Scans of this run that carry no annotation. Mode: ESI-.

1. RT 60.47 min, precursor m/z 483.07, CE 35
175.21 = 7
269.31 = 6
289.12 = 6
323.05 = 20
329.27 = 8
339.50 = 6
361.42 = 14
367.26 = 13
386.80 = 7
387.43 = 18
389.85 = 6
408.97 = 21
415.23 = 10
419.26 = 21
425.33 = 13
436.50 = 29
438.20 = 6
439.18 = 68
446.83 = 100
447.53 = 24
448.47 = 17
453.99 = 12
464.13 = 8
465.05 = 38
466.15 = 9
471.81 = 20
473.55 = 8
474.47 = 15

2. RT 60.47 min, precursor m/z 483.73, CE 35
157.27 = 29
183.10 = 13
192.86 = 28
204.99 = 22
244.89 = 22
274.26 = 9
293.03 = 10
309.41 = 13
335.88 = 20
339.09 = 27
355.42 = 15
396.20 = 9
404.41 = 65
409.13 = 8
415.22 = 12
415.99 = 22
420.01 = 22
425.36 = 17
437.12 = 83
438.10 = 57
439.07 = 52
440.00 = 45
443.46 = 9
445.54 = 43
447.32 = 83
448.27 = 75
465.83 = 100
474.51 = 53

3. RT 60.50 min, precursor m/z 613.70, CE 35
284.94 = 8
295.80 = 6
343.19 = 25
361.90 = 8
371.24 = 7
377.89 = 18
398.72 = 7
409.40 = 9
421.39 = 25
429.29 = 15
439.28 = 12
464.14 = 10
467.87 = 9
517.51 = 53
526.49 = 7
541.59 = 42
553.52 = 22
567.10 = 8
568.20 = 9
569.12 = 7
571.23 = 18
580.97 = 26
586.23 = 10
594.68 = 24
595.51 = 100
596.47 = 26
611.78 = 11
613.73 = 30

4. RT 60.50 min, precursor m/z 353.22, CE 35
143.15 = 4
168.65 = 4
184.85 = 5
195.37 = 3
252.84 = 2
255.16 = 3
259.15 = 6
273.43 = 2
299.27 = 4
306.98 = 4
309.22 = 13
311.29 = 6
316.61 = 2
317.31 = 8
335.23 = 100
336.14 = 2
337.25 = 9

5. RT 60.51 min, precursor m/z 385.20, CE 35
128.86 = 3
130.91 = 3
153.01 = 5
167.18 = 5
205.23 = 5
235.51 = 2
239.51 = 3
255.04 = 2
269.13 = 7
285.53 = 3
291.29 = 3
311.08 = 2
327.11 = 4
339.20 = 18
340.86 = 10
342.64 = 6
349.42 = 26
350.27 = 35
367.20 = 100
367.90 = 5
376.09 = 4

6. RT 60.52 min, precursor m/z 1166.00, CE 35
684.10 = 4
905.97 = 9
922.76 = 7
1006.03 = 100
1091.58 = 4
1128.16 = 17
1135.87 = 38
1156.41 = 9

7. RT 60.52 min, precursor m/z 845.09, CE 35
499.97 = 7
572.22 = 6
591.89 = 13
660.51 = 8
696.97 = 23
748.68 = 7
759.67 = 100
780.58 = 31
782.97 = 19
798.70 = 19
801.41 = 37
805.83 = 4
826.52 = 4
831.26 = 12
836.61 = 50
845.37 = 9

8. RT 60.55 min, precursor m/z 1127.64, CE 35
1085.11 = 100
1109.91 = 82

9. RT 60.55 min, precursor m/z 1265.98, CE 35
723.84 = 4
1005.95 = 5
1106.01 = 100
1177.55 = 17
1184.79 = 2
1204.92 = 5
1247.75 = 4

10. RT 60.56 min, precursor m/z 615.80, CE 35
375.49 = 10
380.07 = 21
407.34 = 11
438.27 = 10
501.15 = 31
505.95 = 13
527.10 = 7
528.32 = 14
530.27 = 29
534.89 = 18
539.52 = 8
546.44 = 6
547.25 = 11
548.12 = 11
551.33 = 34
552.52 = 26
554.06 = 55
555.45 = 6
568.92 = 92
569.75 = 31
570.37 = 27
571.55 = 17
572.66 = 11
583.72 = 12
588.44 = 16
597.29 = 100
598.21 = 68
608.80 = 7

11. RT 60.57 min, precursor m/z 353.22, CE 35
152.98 = 4
170.85 = 7
183.12 = 8
187.12 = 5
255.06 = 5
256.17 = 3
259.37 = 9
269.20 = 2
287.10 = 4
291.12 = 4
297.15 = 3
307.09 = 6
309.14 = 4
311.01 = 9
317.16 = 18
317.92 = 4
322.78 = 4
335.33 = 100
336.13 = 6
337.30 = 15
344.04 = 3

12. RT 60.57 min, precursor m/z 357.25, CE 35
227.50 = 3
241.13 = 5
243.22 = 4
259.43 = 7
271.18 = 4
273.34 = 6
295.11 = 6
299.50 = 4
309.35 = 2
311.02 = 42
313.16 = 12
314.10 = 4
314.93 = 7
319.08 = 3
319.90 = 2
321.11 = 3
322.07 = 13
323.40 = 6
327.63 = 3
329.09 = 3
338.69 = 9
339.29 = 100
340.29 = 7
341.20 = 15
353.45 = 2

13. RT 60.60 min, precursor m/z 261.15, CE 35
243.14 = 100
245.21 = 3

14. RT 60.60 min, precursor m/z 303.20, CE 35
256.82 = 4
258.92 = 2
269.34 = 3
285.22 = 100
287.16 = 2

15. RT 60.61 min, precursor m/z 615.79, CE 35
299.30 = 28
311.20 = 5
316.28 = 8
387.47 = 18
401.90 = 5
404.28 = 4
435.51 = 5
459.18 = 9
460.26 = 15
476.87 = 8
481.31 = 3
519.27 = 50
519.99 = 3
545.11 = 17
546.72 = 6
552.78 = 6
567.06 = 9
568.97 = 30
570.23 = 15
571.15 = 12
579.39 = 13
580.05 = 4
584.51 = 18
593.33 = 8
596.89 = 100
598.11 = 38
610.05 = 9
615.47 = 7

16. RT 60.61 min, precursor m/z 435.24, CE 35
165.98 = 6
241.21 = 7
248.16 = 8
253.60 = 8
261.37 = 9
262.76 = 10
275.24 = 10
301.14 = 6
305.14 = 71
309.06 = 19
339.02 = 11
343.43 = 6
345.10 = 29
353.30 = 8
361.14 = 35
371.38 = 40
377.25 = 26
389.05 = 98
390.45 = 8
391.93 = 11
398.43 = 13
399.34 = 15
400.14 = 63
406.66 = 10
415.15 = 10
417.14 = 100
417.91 = 17
426.32 = 16

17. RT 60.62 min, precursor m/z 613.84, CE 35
256.00 = 21
312.03 = 14
363.83 = 62
397.04 = 39
442.34 = 17
447.39 = 24
468.48 = 14
483.28 = 11
492.12 = 20
500.65 = 24
516.37 = 15
517.11 = 100
517.80 = 24
537.35 = 23
549.65 = 34
551.09 = 27
553.09 = 7
567.11 = 67
568.01 = 84
569.47 = 10
577.99 = 6
586.56 = 21
595.77 = 59
599.15 = 30

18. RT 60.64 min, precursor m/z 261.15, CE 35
243.12 = 100
245.20 = 3

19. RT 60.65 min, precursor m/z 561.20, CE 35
300.09 = 15
309.52 = 12
316.11 = 20
325.97 = 15
336.37 = 10
347.09 = 13
354.30 = 8
371.01 = 24
403.02 = 32
405.17 = 9
416.23 = 9
417.33 = 10
453.38 = 8
461.59 = 20
465.30 = 33
493.37 = 10
497.44 = 9
498.35 = 16
514.95 = 100
515.69 = 9
520.11 = 36
527.45 = 11
531.67 = 26
542.67 = 29
543.42 = 40
547.44 = 8
552.17 = 24
561.00 = 22

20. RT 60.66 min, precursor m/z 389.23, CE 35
164.70 = 8
205.04 = 6
219.33 = 9
233.31 = 6
247.19 = 8
252.86 = 6
261.14 = 18
275.16 = 18
285.27 = 10
287.12 = 7
289.41 = 32
293.14 = 47
294.10 = 6
303.23 = 8
309.15 = 8
313.44 = 7
320.94 = 10
343.07 = 31
345.06 = 21
346.09 = 12
346.94 = 23
350.75 = 8
351.86 = 10
353.36 = 66
355.16 = 11
361.46 = 14
371.20 = 100
372.23 = 27

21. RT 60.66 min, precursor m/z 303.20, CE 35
257.11 = 3
259.89 = 2
269.07 = 3
285.28 = 100
287.39 = 5

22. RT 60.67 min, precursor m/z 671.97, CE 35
275.12 = 32
341.38 = 21
353.19 = 62
516.09 = 30
521.16 = 20
547.73 = 49
555.18 = 44
558.38 = 67
561.56 = 26
578.83 = 39
584.89 = 97
588.92 = 34
607.86 = 36
609.70 = 58
611.10 = 10
613.33 = 16
619.29 = 20
624.94 = 16
626.00 = 37
628.00 = 38
629.12 = 16
637.47 = 65
645.90 = 27
648.43 = 10
653.33 = 75
654.21 = 38
659.05 = 23
662.62 = 100

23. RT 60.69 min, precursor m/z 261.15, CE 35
243.09 = 100
245.15 = 3

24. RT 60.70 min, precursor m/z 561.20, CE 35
175.09 = 33
185.01 = 30
202.14 = 15
240.22 = 18
255.08 = 29
315.31 = 21
356.03 = 50
431.04 = 18
447.16 = 20
454.70 = 21
458.71 = 20
461.06 = 27
464.16 = 31
465.41 = 27
493.60 = 61
496.73 = 15
498.66 = 14
501.30 = 18
506.84 = 17
513.84 = 38
515.00 = 100
516.01 = 62
517.07 = 42
525.70 = 26
532.81 = 17
541.36 = 26
542.72 = 24
543.62 = 24

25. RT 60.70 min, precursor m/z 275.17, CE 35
257.18 = 100
259.36 = 3

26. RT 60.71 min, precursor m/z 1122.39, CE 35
1092.52 = 100
1103.46 = 29

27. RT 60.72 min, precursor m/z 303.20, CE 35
256.79 = 3
259.24 = 4
285.24 = 100
287.37 = 2

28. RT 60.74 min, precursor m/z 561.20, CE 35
263.06 = 13
269.09 = 20
306.42 = 14
319.41 = 7
325.17 = 7
329.26 = 12
330.70 = 7
359.18 = 13
405.29 = 30
439.07 = 16
454.39 = 11
465.17 = 13
471.48 = 8
487.77 = 9
489.03 = 13
493.27 = 19
496.89 = 39
498.05 = 27
500.80 = 10
515.19 = 100
518.09 = 8
523.09 = 21
525.13 = 42
529.05 = 44
541.45 = 8
543.06 = 69
543.73 = 66
545.17 = 12

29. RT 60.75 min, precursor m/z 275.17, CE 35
230.87 = 3
257.25 = 100
259.14 = 4

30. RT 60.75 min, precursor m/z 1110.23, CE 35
956.72 = 100

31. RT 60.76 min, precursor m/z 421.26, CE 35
215.14 = 10
241.47 = 15
261.07 = 13
275.36 = 21
281.30 = 11
305.01 = 20
325.28 = 20
329.48 = 27
335.31 = 37
337.50 = 37
339.25 = 55
341.47 = 12
352.96 = 19
357.58 = 68
359.17 = 14
361.23 = 14
362.53 = 25
367.14 = 13
373.35 = 16
375.21 = 100
376.97 = 35
378.17 = 37
384.04 = 34
385.10 = 83
386.30 = 27
403.09 = 69
411.64 = 12
412.92 = 24

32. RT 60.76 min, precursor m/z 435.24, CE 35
130.90 = 8
174.89 = 16
201.12 = 10
279.42 = 28
298.86 = 9
305.13 = 8
334.31 = 18
339.03 = 20
340.07 = 20
345.06 = 8
345.77 = 22
350.01 = 12
353.25 = 10
354.15 = 11
363.13 = 12
367.05 = 9
371.14 = 25
385.59 = 35
389.22 = 81
391.22 = 11
397.64 = 24
398.24 = 9
399.27 = 27
400.02 = 21
417.03 = 100
418.45 = 25
419.12 = 8
420.46 = 36

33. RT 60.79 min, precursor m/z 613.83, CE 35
354.87 = 20
369.33 = 17
397.06 = 10
401.53 = 9
417.05 = 9
422.97 = 16
426.18 = 12
439.08 = 9
441.35 = 19
445.12 = 20
455.44 = 13
464.39 = 7
475.22 = 10
497.45 = 52
498.75 = 74
519.21 = 16
524.18 = 14
525.91 = 13
545.05 = 36
553.09 = 8
568.04 = 37
569.19 = 40
569.80 = 25
580.63 = 13
591.33 = 8
595.38 = 100
596.35 = 48
604.87 = 61

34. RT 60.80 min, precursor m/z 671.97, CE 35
312.40 = 11
449.35 = 33
497.28 = 21
502.10 = 48
575.45 = 18
576.24 = 19
580.51 = 32
581.40 = 18
586.05 = 19
599.99 = 8
611.02 = 59
611.98 = 7
613.22 = 100
625.83 = 77
636.04 = 6
651.35 = 27
654.62 = 41
669.93 = 16

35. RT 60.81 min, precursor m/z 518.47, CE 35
202.91 = 18
318.39 = 10
338.37 = 14
400.03 = 6
404.09 = 8
407.14 = 12
418.88 = 10
423.23 = 20
432.22 = 13
450.19 = 25
454.18 = 6
455.46 = 8
457.04 = 23
472.00 = 34
473.37 = 94
474.14 = 10
474.97 = 10
480.24 = 10
482.00 = 55
483.24 = 44
487.79 = 8
490.10 = 15
495.90 = 14
496.69 = 12
498.97 = 14
500.05 = 100
501.08 = 49
508.87 = 28

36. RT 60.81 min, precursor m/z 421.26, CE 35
127.03 = 7
183.28 = 11
197.09 = 14
251.10 = 12
259.21 = 11
291.99 = 23
306.99 = 11
316.88 = 30
325.28 = 12
339.32 = 37
341.19 = 27
352.84 = 59
357.55 = 58
359.53 = 10
375.21 = 100
375.91 = 13
377.04 = 73
378.26 = 16
379.05 = 27
383.69 = 24
385.14 = 27
386.11 = 82
393.09 = 39
403.23 = 66
404.47 = 20
412.04 = 26
412.75 = 21
413.46 = 8

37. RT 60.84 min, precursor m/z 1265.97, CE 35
1106.10 = 100
1135.70 = 11
1229.88 = 24

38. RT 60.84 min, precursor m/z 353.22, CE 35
184.57 = 5
213.07 = 2
229.20 = 2
259.30 = 11
262.72 = 6
267.14 = 3
293.11 = 6
295.10 = 3
305.24 = 5
307.07 = 6
309.33 = 10
315.91 = 4
335.20 = 100
337.32 = 18

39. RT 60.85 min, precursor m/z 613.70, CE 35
219.85 = 35
310.99 = 25
327.34 = 22
388.05 = 73
407.79 = 19
426.83 = 28
429.45 = 26
455.03 = 41
462.16 = 36
463.11 = 40
467.78 = 19
514.54 = 27
517.17 = 22
523.81 = 34
542.52 = 28
546.49 = 100
554.90 = 40
566.89 = 55
569.32 = 55
570.79 = 31
577.14 = 59
578.16 = 50
586.00 = 31
591.47 = 89
592.32 = 45
595.01 = 53
595.61 = 67
596.23 = 72

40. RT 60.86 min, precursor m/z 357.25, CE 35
171.01 = 3
202.88 = 2
221.24 = 3
229.24 = 2
268.76 = 3
285.23 = 3
295.08 = 6
297.30 = 4
311.09 = 28
312.21 = 4
313.14 = 6
314.02 = 4
321.32 = 4
322.13 = 2
323.33 = 4
329.14 = 2
331.07 = 2
339.36 = 100
340.06 = 4
341.24 = 23
342.21 = 2

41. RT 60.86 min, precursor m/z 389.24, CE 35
114.99 = 21
152.97 = 11
169.27 = 9
215.35 = 9
221.23 = 18
229.14 = 10
247.35 = 20
253.29 = 30
267.48 = 12
273.26 = 19
292.98 = 28
303.33 = 13
308.29 = 12
309.10 = 18
315.37 = 55
321.10 = 11
343.24 = 34
344.91 = 28
347.32 = 9
352.05 = 12
353.47 = 44
354.16 = 34
359.15 = 24
363.06 = 10
370.85 = 100
371.63 = 71
373.26 = 13
373.92 = 42

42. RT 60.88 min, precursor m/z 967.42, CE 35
791.12 = 22
798.95 = 23
851.71 = 14
918.10 = 11
920.92 = 11
925.57 = 77
930.91 = 20
949.65 = 100

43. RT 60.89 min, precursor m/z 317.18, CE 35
255.26 = 2
273.17 = 4
281.16 = 15
283.33 = 4
285.15 = 3
299.27 = 100
301.29 = 3

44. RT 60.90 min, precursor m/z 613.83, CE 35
266.78 = 17
337.21 = 21
356.05 = 18
357.23 = 46
417.85 = 66
430.32 = 55
471.28 = 93
480.81 = 24
483.85 = 42
516.90 = 21
523.35 = 29
532.84 = 25
536.52 = 48
554.82 = 40
567.06 = 29
567.93 = 92
570.67 = 17
573.13 = 53
574.93 = 41
578.28 = 32
580.54 = 16
581.61 = 35
591.29 = 42
595.13 = 89
595.93 = 100
598.35 = 42
605.04 = 41
613.96 = 21

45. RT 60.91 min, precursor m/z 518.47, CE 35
200.86 = 21
226.94 = 16
311.15 = 13
344.31 = 14
366.31 = 22
409.26 = 14
412.25 = 14
414.30 = 16
423.28 = 25
435.10 = 16
436.27 = 11
439.29 = 17
447.31 = 23
449.87 = 28
455.15 = 16
468.35 = 21
470.91 = 24
472.08 = 60
473.06 = 36
475.48 = 21
476.18 = 33
480.38 = 33
482.22 = 100
494.81 = 37
497.99 = 17
499.84 = 91
501.11 = 23
507.82 = 11

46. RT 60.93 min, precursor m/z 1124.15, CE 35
849.43 = 29
881.20 = 100
1077.91 = 5

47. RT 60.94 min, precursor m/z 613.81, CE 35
282.71 = 21
372.18 = 21
407.44 = 22
444.53 = 20
458.75 = 11
465.07 = 22
496.01 = 16
517.24 = 11
523.21 = 45
523.94 = 23
525.37 = 15
541.81 = 13
545.97 = 50
549.22 = 43
551.15 = 72
567.17 = 91
568.18 = 52
569.26 = 12
570.91 = 96
573.01 = 12
577.10 = 87
578.15 = 37
584.22 = 27
585.22 = 11
593.47 = 44
595.04 = 100
595.92 = 91
597.12 = 63

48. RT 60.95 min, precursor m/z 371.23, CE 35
184.84 = 4
225.13 = 3
245.85 = 2
259.15 = 2
285.37 = 3
301.47 = 4
309.32 = 6
311.32 = 2
312.98 = 2
325.09 = 11
327.15 = 13
328.01 = 4
335.20 = 7
343.11 = 3
353.31 = 100
355.35 = 7

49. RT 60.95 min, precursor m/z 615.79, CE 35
268.30 = 9
269.53 = 11
312.94 = 21
416.02 = 44
447.99 = 15
450.62 = 25
457.47 = 10
475.20 = 11
483.23 = 53
488.19 = 10
495.78 = 17
518.98 = 32
520.18 = 70
526.26 = 9
545.19 = 29
547.02 = 23
568.80 = 23
569.59 = 45
570.60 = 55
574.04 = 13
576.84 = 20
578.91 = 10
584.64 = 12
588.56 = 18
597.21 = 100
597.88 = 69
607.17 = 19
615.83 = 10

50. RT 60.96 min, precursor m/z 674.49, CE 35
262.89 = 14
313.17 = 11
343.35 = 51
414.14 = 21
454.37 = 15
475.23 = 32
534.73 = 5
541.87 = 4
544.89 = 7
551.78 = 20
562.79 = 4
577.29 = 5
578.19 = 20
587.71 = 15
595.53 = 7
597.81 = 16
606.07 = 12
607.04 = 18
615.80 = 4
627.76 = 25
631.18 = 14
638.09 = 20
643.10 = 8
654.33 = 33
656.28 = 100
657.07 = 27
668.00 = 13

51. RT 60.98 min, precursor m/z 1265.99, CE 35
784.69 = 5
1081.91 = 21
1106.14 = 100
1247.29 = 14
1248.07 = 5

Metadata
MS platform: LTQ-FT (Thermo Fisher Scientific)
Sample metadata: a blank or control run
Title: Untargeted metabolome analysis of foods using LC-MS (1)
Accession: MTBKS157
